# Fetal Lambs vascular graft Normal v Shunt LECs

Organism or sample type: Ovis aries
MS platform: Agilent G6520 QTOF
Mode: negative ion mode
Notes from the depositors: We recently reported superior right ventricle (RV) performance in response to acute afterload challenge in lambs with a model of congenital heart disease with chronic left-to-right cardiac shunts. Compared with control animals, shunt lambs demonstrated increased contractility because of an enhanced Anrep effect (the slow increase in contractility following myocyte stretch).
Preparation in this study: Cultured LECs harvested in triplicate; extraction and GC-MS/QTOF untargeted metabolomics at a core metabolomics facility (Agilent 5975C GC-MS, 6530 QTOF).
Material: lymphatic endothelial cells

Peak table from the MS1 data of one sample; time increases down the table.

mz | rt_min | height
457.832 | 25.77 | 1.4e3
416.808 | 25.77 | 9.0e2
163.001 | 25.79 | 1.2e3
168.836 | 25.79 | 9.7e2
305.218 | 25.79 | 8.7e2
161.005 | 25.79 | 8.3e2
171.139 | 25.80 | 1.1e3
1033.985 | 25.80 | 8.2e2
656.785 | 25.82 | 9.9e2
233.040 | 25.82 | 9.7e2
439.872 | 25.85 | 1.1e3
441.868 | 25.85 | 1.0e3
399.862 | 25.85 | 8.8e2
380.900 | 25.85 | 8.1e2
413.852 | 25.87 | 1.2e3
372.867 | 25.87 | 1.0e3
196.883 | 25.89 | 1.6e3
122.032 | 25.89 | 1.1e3
353.857 | 25.89 | 9.3e2
468.880 | 25.89 | 8.0e2
173.076 | 25.90 | 9.3e2
458.898 | 25.90 | 8.1e2
433.295 | 25.92 | 9.1e2
250.019 | 25.92 | 8.6e2
319.230 | 25.92 | 8.1e2
500.849 | 25.94 | 1.6e3
533.812 | 25.94 | 1.1e3
460.896 | 25.94 | 9.4e2
286.910 | 25.94 | 9.1e2
433.288 | 25.94 | 8.7e2
168.964 | 25.95 | 9.8e2
496.880 | 25.95 | 9.2e2
406.863 | 25.95 | 9.0e2
432.897 | 25.95 | 8.4e2
470.881 | 25.95 | 7.8e2
552.817 | 25.97 | 1.5e3
318.898 | 25.97 | 1.2e3
209.006 | 25.97 | 9.8e2
430.905 | 25.97 | 8.0e2
348.837 | 25.97 | 7.8e2
253.027 | 25.99 | 1.3e3
318.894 | 25.99 | 1.2e3
220.921 | 25.99 | 8.2e2
248.970 | 26.02 | 1.5e3
638.782 | 26.02 | 1.2e3
325.182 | 26.02 | 9.6e2
1176.231 | 26.02 | 9.6e2
430.834 | 26.04 | 1.3e3
294.891 | 26.04 | 1.3e3
439.868 | 26.04 | 1.0e3
553.817 | 26.05 | 8.9e2
166.021 | 26.05 | 8.5e2
312.899 | 26.05 | 8.1e2
201.024 | 26.07 | 1.3e3
280.940 | 26.07 | 1.2e3
612.785 | 26.07 | 9.6e2
134.971 | 26.07 | 8.5e2
222.027 | 26.09 | 1.4e3
1031.013 | 26.09 | 1.2e3
158.920 | 26.09 | 1.0e3
498.874 | 26.09 | 1.0e3
172.829 | 26.09 | 9.6e2
176.930 | 26.10 | 1.6e3
282.253 | 26.10 | 1.4e3
442.857 | 26.10 | 9.2e2
445.188 | 26.10 | 8.1e2
536.806 | 26.12 | 1.6e3
233.044 | 26.12 | 1.2e3
415.866 | 26.12 | 1.1e3
252.904 | 26.14 | 1.3e3
354.850 | 26.14 | 1.1e3
311.167 | 26.15 | 1.0e3
196.888 | 26.34 | 1.5e3
430.841 | 26.34 | 1.4e3
214.914 | 26.34 | 1.3e3
122.031 | 26.34 | 1.1e3
171.137 | 26.34 | 1.0e3
216.924 | 26.35 | 1.4e3
490.801 | 26.35 | 1.1e3
253.024 | 26.35 | 1.0e3
134.973 | 26.35 | 9.5e2
122.034 | 26.35 | 8.9e2
612.783 | 26.35 | 8.0e2
220.924 | 26.35 | 8.0e2
132.933 | 26.35 | 7.8e2
257.923 | 26.37 | 1.5e3
908.053 | 26.37 | 1.4e3
318.891 | 26.37 | 1.3e3
594.776 | 26.37 | 1.2e3
1031.012 | 26.37 | 8.8e2
552.816 | 26.39 | 1.4e3
233.043 | 26.39 | 1.1e3
218.924 | 26.39 | 1.0e3
579.812 | 26.39 | 9.7e2
1062.014 | 26.39 | 9.5e2
441.867 | 26.39 | 8.9e2
284.267 | 26.39 | 8.0e2
807.988 | 26.40 | 1.3e3
656.790 | 26.40 | 1.1e3
380.903 | 26.40 | 8.0e2
